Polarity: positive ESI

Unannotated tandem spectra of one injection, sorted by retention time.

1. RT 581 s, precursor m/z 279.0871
195.996 105
199.076 58
201.046 999
201.060 246
201.073 63
201.088 66
202.044 141
202.994 132
203.002 224
203.070 77
204.012 61
207.986 69
210.051 58
216.007 83
216.949 69
219.057 486
220.083 66
220.933 86
221.085 75
230.095 63
233.143 72
236.027 77
239.004 75
250.174 91
251.231 86
261.195 66
270.956 61
277.184 113

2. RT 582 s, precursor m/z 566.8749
216.922 98
225.049 123
225.064 93
225.090 67
226.950 999
288.978 44
292.910 76
293.040 42
294.933 160
296.868 100
345.899 42
361.025 159
362.928 659
371.230 192
403.815 43
404.898 43
418.869 57
418.885 52
422.905 65
430.847 133
430.910 247
430.926 135
489.813 61
495.817 43
544.868 43
547.446 47
554.314 66
560.867 46

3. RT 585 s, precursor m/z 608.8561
200.951 570
200.972 90
208.932 128
209.167 93
212.943 96
225.053 156
226.952 999
226.977 134
227.004 93
231.035 90
252.966 139
270.973 123
288.923 191
306.834 90
336.925 513
337.068 98
341.021 93
357.145 93
361.027 131
361.050 93
362.917 136
378.907 98
404.910 311
426.899 93
450.427 98
472.903 164
493.948 128
591.360 115

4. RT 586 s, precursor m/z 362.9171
202.874 157
204.075 170
208.884 321
215.133 200
225.053 999
226.058 279
226.901 430
226.946 557
235.980 164
236.879 194
239.004 151
240.908 164
252.044 170
254.979 254
258.166 176
263.941 151
293.033 157
293.877 157
294.889 254
295.962 157
299.931 254
300.127 194
303.225 188
315.912 157
317.047 303
318.849 157
322.034 157
331.202 194

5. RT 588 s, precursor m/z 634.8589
200.953 115
203.051 85
203.074 96
204.958 91
225.051 290
226.953 999
226.974 141
227.054 111
248.969 76
270.955 76
293.049 83
294.939 196
296.977 98
327.013 183
361.035 183
362.860 109
362.929 759
381.801 83
430.914 614
452.888 89
474.912 111
498.907 91
500.849 94
502.867 78
513.111 78
538.811 98
556.460 78
566.886 104

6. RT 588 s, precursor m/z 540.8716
200.951 454
216.925 174
225.056 107
226.950 471
228.954 86
236.881 95
239.153 88
242.093 86
256.968 128
284.958 112
298.945 93
305.853 78
327.204 633
328.205 126
330.843 176
336.805 86
336.927 999
337.924 78
338.983 95
349.340 81
357.166 81
362.925 183
380.921 88
404.908 250
440.855 95
467.839 181
485.789 90
510.841 140

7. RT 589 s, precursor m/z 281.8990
194.962 124
196.010 99
196.972 99
196.997 81
201.042 133
202.059 129
203.070 420
213.007 90
214.926 352
219.056 352
220.058 103
220.085 73
221.896 103
222.145 86
225.050 73
228.179 94
230.193 141
233.103 116
233.887 86
243.204 120
245.232 107
247.205 77
250.182 364
250.222 120
251.177 214
254.979 219
279.089 120
280.097 999

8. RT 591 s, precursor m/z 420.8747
198.954 298
204.922 199
216.931 427
217.949 216
224.137 181
225.053 573
226.951 999
239.143 450
248.914 169
254.988 181
267.164 152
285.111 164
286.850 169
294.991 327
297.251 193
301.146 164
302.891 164
305.927 199
318.273 205
322.966 356
327.019 158
341.273 152
355.900 175
356.191 158
361.230 175
373.151 164
383.054 169
391.001 205

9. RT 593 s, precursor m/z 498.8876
199.995 23
220.001 23
225.053 133
225.096 30
226.058 47
226.950 999
226.973 187
227.953 47
227.973 42
230.890 25
283.177 155
283.181 112
287.906 24
294.912 25
294.949 40
295.267 26
326.943 36
330.863 47
341.953 35
360.896 28
361.026 131
362.029 36
362.925 117
373.935 38
390.922 25
394.940 32
407.029 26
436.818 24

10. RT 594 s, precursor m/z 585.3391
200.951 348
225.052 348
226.953 999
226.975 313
265.041 212
268.956 182
283.286 192
304.898 237
305.907 187
310.914 308
312.945 182
314.929 247
327.194 313
336.930 232
348.941 308
362.036 222
362.926 217
371.205 182
371.226 242
378.896 242
384.914 177
393.681 177
430.909 282
449.071 288
468.973 278
470.855 177
484.885 177
562.866 293

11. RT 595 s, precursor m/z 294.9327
199.078 137
201.036 96
203.070 133
203.088 128
204.955 147
207.146 87
215.176 105
216.960 69
219.141 69
221.083 142
221.108 142
224.933 142
225.053 674
225.089 142
226.048 174
226.951 999
226.967 261
227.043 124
227.071 124
228.957 115
237.110 92
238.909 124
241.022 73
250.142 110
253.938 156
266.077 82
279.993 137
293.109 105

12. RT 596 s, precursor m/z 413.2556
210.987 615
216.057 410
216.928 359
220.046 384
222.872 436
223.947 359
224.871 371
225.061 461
225.220 371
226.953 999
231.081 384
236.907 384
247.872 384
272.932 371
278.098 410
278.885 461
288.923 640
294.910 371
303.918 371
321.180 371
326.860 500
366.668 474
372.131 384
381.339 410
383.713 500
387.990 922
395.297 563
398.046 371

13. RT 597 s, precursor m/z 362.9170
197.892 92
200.093 109
208.879 130
208.912 121
217.152 100
217.874 92
225.054 351
225.916 192
226.060 238
226.953 999
232.090 138
232.914 109
235.242 113
242.889 134
254.888 113
264.925 96
270.920 125
276.876 109
277.894 100
294.883 138
294.915 125
296.945 117
305.257 96
307.918 125
322.845 125
323.959 125
327.224 113
332.920 105

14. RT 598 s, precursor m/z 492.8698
209.193 62
220.935 105
226.893 53
226.949 135
226.969 55
227.955 59
232.918 59
242.927 60
242.951 57
270.983 57
274.952 55
283.164 87
288.922 999
300.896 80
315.678 60
327.021 73
331.185 55
331.919 199
349.947 57
355.028 71
419.351 80
422.880 60
423.900 66
438.003 96
449.962 69
461.922 57
466.002 105
482.858 66

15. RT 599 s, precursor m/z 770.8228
198.957 80
204.918 38
216.914 100
220.927 64
226.951 999
227.939 39
242.923 43
243.947 65
246.943 58
294.950 60
308.937 40
309.058 37
338.941 39
339.192 47
362.921 138
409.176 41
425.858 44
430.917 113
447.059 38
459.986 41
496.902 40
512.891 55
611.952 38
632.968 43
635.897 52
700.323 48
708.901 55
765.835 55

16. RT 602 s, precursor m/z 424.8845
200.955 63
203.067 144
219.860 73
220.934 92
222.957 71
226.895 119
226.959 94
226.963 69
239.148 301
240.154 109
245.119 999
246.120 176
247.132 69
266.897 73
278.869 63
278.892 71
288.915 224
288.925 253
321.259 67
331.915 75
331.928 65
354.879 84
355.014 169
357.147 79
363.045 61
364.861 100
365.148 61
399.908 63

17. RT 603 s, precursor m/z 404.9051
195.122 291
200.951 999
200.992 336
201.138 281
204.953 281
210.191 281
224.930 272
226.946 681
241.219 236
243.030 272
248.972 227
279.169 263
296.091 300
299.239 400
302.907 372
303.017 227
307.148 245
318.008 291
331.876 227
334.951 272
335.989 481
345.065 608
346.129 245
346.855 236
351.208 272
385.169 281
403.153 254
403.209 236

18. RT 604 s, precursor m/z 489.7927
198.951 349
216.923 293
220.941 226
225.051 503
226.949 999
226.975 250
238.949 143
269.828 115
274.980 115
288.928 579
299.801 127
345.238 123
349.993 135
355.845 222
356.931 190
361.015 123
361.091 127
364.867 127
379.819 119
399.058 135
421.929 131
429.344 119
430.846 163
440.057 258
457.046 143
457.068 131
461.928 194
471.792 186

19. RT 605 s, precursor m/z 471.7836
194.934 66
200.952 999
214.987 77
217.861 77
220.934 82
222.881 161
225.049 119
226.956 218
245.163 77
263.996 68
264.938 95
267.267 71
268.909 71
286.897 68
292.970 95
301.800 112
304.938 79
311.042 66
314.811 68
317.891 71
335.876 106
336.808 73
336.912 117
336.991 68
355.930 115
402.837 66
425.963 82
469.331 227

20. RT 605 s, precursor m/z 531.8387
194.932 245
198.957 196
198.961 290
200.953 170
202.066 241
212.970 178
212.980 210
218.923 214
226.070 254
226.955 999
256.965 308
260.940 219
272.942 277
300.905 375
320.893 170
327.911 174
328.936 250
329.214 589
329.242 236
334.931 210
336.815 214
381.799 241
397.016 227
427.011 192
446.807 196
489.808 388
516.407 178
529.798 263

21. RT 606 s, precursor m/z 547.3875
211.029 54
216.923 48
225.055 48
226.952 324
272.942 63
274.954 80
284.958 46
285.817 84
301.808 58
305.138 999
306.140 239
307.145 59
323.148 239
324.155 72
325.808 64
326.893 52
330.810 48
336.794 52
336.808 65
354.808 63
362.921 58
364.940 51
368.879 60
411.105 54
451.858 57
471.794 67
472.797 51
489.811 153

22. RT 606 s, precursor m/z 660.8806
225.059 181
226.951 999
226.992 106
242.927 131
277.878 119
288.923 122
296.962 181
308.934 153
322.949 119
334.930 162
334.979 122
345.080 122
361.985 206
395.014 128
398.833 153
412.875 125
430.912 234
430.923 184
444.827 119
466.880 115
479.944 112
515.756 172
524.805 109
524.877 178
614.914 134
631.736 122
645.838 134
658.513 147

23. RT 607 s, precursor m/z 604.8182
198.958 173
220.949 100
225.049 143
226.952 999
256.960 100
265.041 134
272.905 106
284.702 128
288.919 346
296.965 149
305.924 125
305.987 97
320.941 155
327.017 125
362.925 291
390.841 97
398.823 164
398.888 155
445.964 103
472.899 115
472.914 128
475.333 118
492.890 115
494.748 118
514.117 100
514.721 112
547.004 109
560.928 109

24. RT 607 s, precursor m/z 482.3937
198.953 82
200.948 114
208.987 82
225.985 82
226.951 582
226.967 117
248.982 95
279.020 90
280.898 103
283.178 999
283.210 122
283.962 84
284.181 120
286.946 84
288.927 155
290.160 93
298.975 90
304.017 82
325.104 84
345.067 128
345.233 128
347.814 87
389.866 158
390.024 90
422.363 87
432.267 90
465.377 84
466.383 128

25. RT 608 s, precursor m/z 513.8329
200.951 387
225.036 224
226.059 224
226.932 251
226.947 918
239.108 245
242.922 299
242.936 340
243.021 245
261.240 211
270.978 251
284.983 313
295.811 285
302.811 353
306.901 367
318.798 265
318.888 353
327.199 999
346.918 245
374.832 217
387.103 217
399.917 333
400.839 224
427.180 224
449.832 251
455.303 231
467.784 258
485.814 299

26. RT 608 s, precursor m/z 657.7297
211.015 140
215.176 143
225.057 136
226.949 999
226.964 334
227.204 125
232.901 180
242.919 184
242.928 147
266.882 132
289.246 132
294.945 184
304.962 129
327.942 125
353.826 140
360.955 184
362.924 353
369.296 121
378.927 180
389.148 140
396.925 125
398.841 147
411.020 132
430.911 239
453.851 143
458.963 143
562.866 136
596.203 129

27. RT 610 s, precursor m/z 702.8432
199.132 57
206.093 56
226.951 999
227.952 95
238.909 56
262.917 64
267.923 71
286.926 53
352.897 64
362.923 194
362.946 54
368.937 56
370.901 50
371.774 92
381.799 50
422.888 51
430.910 296
430.930 60
437.201 82
440.942 81
468.920 54
498.898 171
532.780 51
542.833 56
543.870 59
566.895 92
634.825 64
667.751 56

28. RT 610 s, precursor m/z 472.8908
200.954 999
205.122 117
208.894 117
226.958 191
232.886 113
239.255 117
265.042 103
266.917 117
269.798 106
270.978 177
279.924 113
288.902 188
291.824 110
294.923 106
298.953 166
314.806 117
336.918 138
342.249 106
371.152 110
379.030 191
392.910 128
403.037 113
406.989 120
407.021 124
407.079 113
413.310 117
463.005 110
471.319 213

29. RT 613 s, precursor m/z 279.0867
196.002 176
201.045 999
201.061 129
202.048 64
202.225 44
203.001 369
203.020 100
203.068 205
203.107 76
204.011 141
205.023 143
208.888 76
213.933 67
219.058 600
219.091 76
220.040 85
220.933 143
222.860 88
224.903 70
236.034 53
237.037 91
238.051 94
239.042 70
244.148 91
245.117 62
247.051 70
250.176 64
251.044 108

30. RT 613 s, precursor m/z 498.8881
198.960 78
223.205 29
225.054 215
225.073 55
225.084 39
226.951 999
226.980 35
253.297 29
268.934 28
283.172 65
284.194 48
288.916 46
292.927 41
298.147 27
303.051 27
304.955 37
310.961 27
329.930 40
361.027 84
362.929 172
382.907 41
385.168 48
391.261 27
430.840 42
430.901 44
430.917 38
467.880 37
497.314 40

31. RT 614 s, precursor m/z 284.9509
200.043 574
201.924 404
215.140 383
215.180 595
216.928 532
219.089 489
224.029 489
224.986 659
225.174 255
226.886 191
230.228 319
231.964 702
239.044 447
241.096 999
246.986 595
251.126 425
251.199 638
251.233 766
254.114 659
266.287 616
267.097 404
268.984 425
282.963 468
283.124 234

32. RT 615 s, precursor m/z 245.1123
198.187 166
199.987 296
209.096 185
211.171 259
212.084 268
214.801 111
214.850 120
216.998 139
217.761 102
226.181 999
227.034 222
227.084 111
227.890 259

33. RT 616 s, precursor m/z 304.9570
198.934 120
206.974 240
209.198 168
211.024 216
211.126 88
223.120 136
223.910 160
225.036 168
225.215 80
230.946 192
230.962 112
238.786 64
239.089 240
240.234 176
242.095 192
245.118 320
245.892 216
246.123 999
246.245 120
247.120 200
247.732 72
259.222 176
260.133 176
266.932 208
275.320 88
288.159 176
291.045 96
303.203 176

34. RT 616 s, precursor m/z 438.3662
208.990 66
216.923 153
221.145 66
225.043 77
232.900 265
232.915 171
239.147 999
241.150 79
242.975 99
246.945 75
284.966 68
286.871 77
300.896 110
301.205 199
304.084 66
306.139 105
307.153 66
313.165 79
317.896 75
322.886 75
322.924 72
327.859 75
346.861 72
371.166 75
377.913 142
407.700 77
421.363 103
436.431 75

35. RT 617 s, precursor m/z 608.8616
200.954 336
225.051 87
226.952 999
243.943 113
267.922 93
268.910 82
270.973 80
288.928 147
294.916 105
294.928 125
300.867 82
300.902 96
301.912 107
303.259 82
309.268 107
336.927 572
336.948 265
360.960 82
362.873 105
362.923 93
369.270 89
379.027 109
402.925 82
404.913 380
464.970 82
527.412 87
591.359 87
591.607 120

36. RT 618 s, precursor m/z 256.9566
195.193 545
198.099 878
198.183 575
202.081 484
205.198 363
207.073 605
211.867 999
221.186 938
225.149 575
226.050 666
241.086 938
242.171 363

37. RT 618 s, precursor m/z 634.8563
200.953 84
207.137 91
216.927 114
225.051 316
226.950 999
233.854 79
242.929 127
262.920 111
266.148 95
280.893 82
280.959 82
294.886 79
296.928 116
318.964 95
322.930 79
332.987 79
356.975 82
358.967 100
361.029 102
362.930 581
372.986 116
395.002 91
395.019 104
421.901 127
430.914 568
434.817 82
463.911 89
498.900 322

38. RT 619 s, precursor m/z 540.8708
200.953 999
206.043 98
216.924 220
218.928 110
225.054 223
226.952 761
227.050 146
248.942 161
265.164 107
268.934 140
268.949 202
277.792 107
286.920 107
294.915 101
311.041 116
327.202 339
330.845 181
335.029 152
336.927 877
361.029 149
368.885 131
381.799 104
388.857 104
412.973 155
430.906 143
442.982 122
472.898 101
483.831 122

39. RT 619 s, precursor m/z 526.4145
198.954 138
216.922 112
225.055 401
226.952 500
226.966 102
242.920 119
257.253 104
265.040 128
268.958 83
275.898 100
294.886 83
294.925 116
320.947 85
322.966 100
323.818 126
327.198 999
328.202 202
363.107 142
363.869 109
387.977 100
411.021 93
420.889 83
424.910 102
465.434 107
469.333 114
490.443 85
509.393 278
526.422 235

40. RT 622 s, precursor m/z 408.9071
195.121 999
196.123 197
196.150 88
225.048 105
226.951 134
249.151 98
271.952 88
272.949 416
273.946 157
274.938 223
279.077 95
279.155 154
281.992 111
296.919 98
329.041 118
338.806 102
339.034 144
341.025 180
357.059 105
360.322 134
362.318 121
372.013 102
373.050 95
377.820 111
378.269 95
378.954 92
395.375 105
407.307 98

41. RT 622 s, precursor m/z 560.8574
209.115 170
220.963 117
225.055 347
226.941 276
226.952 407
226.988 128
232.907 156
242.925 188
254.978 156
288.921 999
294.940 244
300.889 120
313.989 124
323.868 124
327.014 120
328.916 241
332.909 184
361.022 418
366.983 181
383.213 156
395.993 145
405.935 166
422.998 177
424.906 216
425.812 124
484.936 213
493.861 163
554.804 145

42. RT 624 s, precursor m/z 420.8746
195.090 235
197.124 228
203.173 188
208.930 194
216.923 449
218.923 255
225.056 329
226.057 248
226.951 999
236.879 201
238.904 215
239.141 295
239.160 208
239.196 235
241.051 241
256.962 188
260.876 201
272.955 188
280.902 235
288.928 188
295.960 194
302.854 215
310.127 288
322.993 194
340.047 228
354.209 201
388.191 329
405.265 194

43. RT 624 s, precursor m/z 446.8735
196.954 125
200.944 251
225.046 260
225.059 139
226.948 999
242.929 511
243.944 316
244.995 153
250.946 218
253.000 125
262.878 144
265.044 200
283.042 125
286.918 125
292.098 116
307.137 116
311.039 149
317.940 144
329.007 125
330.806 121
361.082 135
377.249 116
404.298 121
413.890 121
417.967 153
424.880 139
445.250 130
445.315 144

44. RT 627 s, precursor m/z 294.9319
201.216 138
203.072 146
203.107 207
209.887 192
219.110 230
224.976 269
225.051 676
226.951 999
226.971 223
228.061 177
228.964 100
229.161 100
229.873 108
235.073 254
235.103 215
236.992 177
238.143 177
240.982 184
246.024 138
253.034 161
253.926 230
258.156 215
266.077 184
268.996 161
271.914 108
277.226 207
279.271 246
293.175 154

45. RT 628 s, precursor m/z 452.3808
198.955 94
200.960 72
215.164 75
236.995 102
239.148 999
240.146 166
242.925 75
246.945 199
254.988 89
260.929 105
262.925 75
262.952 89
265.027 75
285.918 78
286.949 89
289.827 91
314.078 91
314.925 78
318.910 75
336.929 105
336.944 118
339.929 150
356.914 142
375.173 81
385.187 121
394.891 86
409.811 75
435.368 132

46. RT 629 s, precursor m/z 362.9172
203.081 48
205.089 50
205.161 54
216.967 79
224.926 58
225.053 213
226.949 999
227.913 63
227.960 48
241.084 48
245.220 54
251.051 61
251.155 54
254.891 50
254.976 52
259.965 52
275.124 61
282.208 69
294.879 144
294.937 65
298.919 65
312.034 50
315.156 50
329.321 75
330.127 50
343.247 60
348.362 56
348.934 61

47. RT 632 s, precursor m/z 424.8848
197.135 49
203.090 54
218.919 70
220.934 116
221.942 47
226.951 99
232.998 46
236.978 52
239.149 488
239.176 98
240.186 46
245.120 999
246.120 133
258.870 50
263.144 47
286.928 49
288.920 376
289.907 52
292.941 49
305.030 81
322.226 46
328.849 70
328.946 55
336.817 47
355.083 49
356.859 60
368.937 49
396.971 50

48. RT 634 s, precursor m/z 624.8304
198.954 191
200.954 94
216.921 100
216.958 65
218.928 65
220.931 73
225.040 105
226.951 999
242.934 78
254.966 123
304.964 70
327.017 81
352.899 70
362.925 217
363.918 69
372.968 84
392.912 84
398.918 72
400.814 72
418.994 62
420.886 86
430.918 126
444.972 94
487.922 73
488.803 124
512.962 86
540.000 70
622.404 89

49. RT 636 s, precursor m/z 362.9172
203.049 168
206.092 111
218.869 142
224.881 207
225.054 999
226.898 100
226.923 92
226.951 919
227.909 176
227.953 107
230.161 149
236.900 96
245.230 100
253.209 119
254.974 103
258.863 100
261.121 107
261.891 122
263.934 153
266.929 100
267.087 100
282.915 115
316.852 100
319.960 96
321.007 126
331.929 126
361.245 103
361.303 96

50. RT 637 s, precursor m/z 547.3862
216.922 48
225.053 233
226.951 377
240.004 38
247.226 37
254.888 38
254.920 40
274.945 64
278.933 38
296.947 48
305.138 999
306.139 156
312.845 42
323.150 377
323.188 50
335.043 38
343.954 47
346.160 39
346.952 43
361.028 50
398.828 80
442.978 47
452.922 105
475.406 61
479.899 44
486.998 39
522.057 67
530.863 51

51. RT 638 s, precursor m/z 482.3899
195.125 358
200.945 283
203.066 139
205.097 144
226.952 999
226.975 265
233.884 177
238.914 139
239.143 149
242.977 130
256.955 144
283.175 837
283.180 985
293.954 135
304.898 246
318.787 153
330.912 139
334.959 144
335.015 139
344.050 135
347.212 144
362.917 149
367.043 130
384.968 135
387.992 223
404.929 200
413.366 149
419.091 139
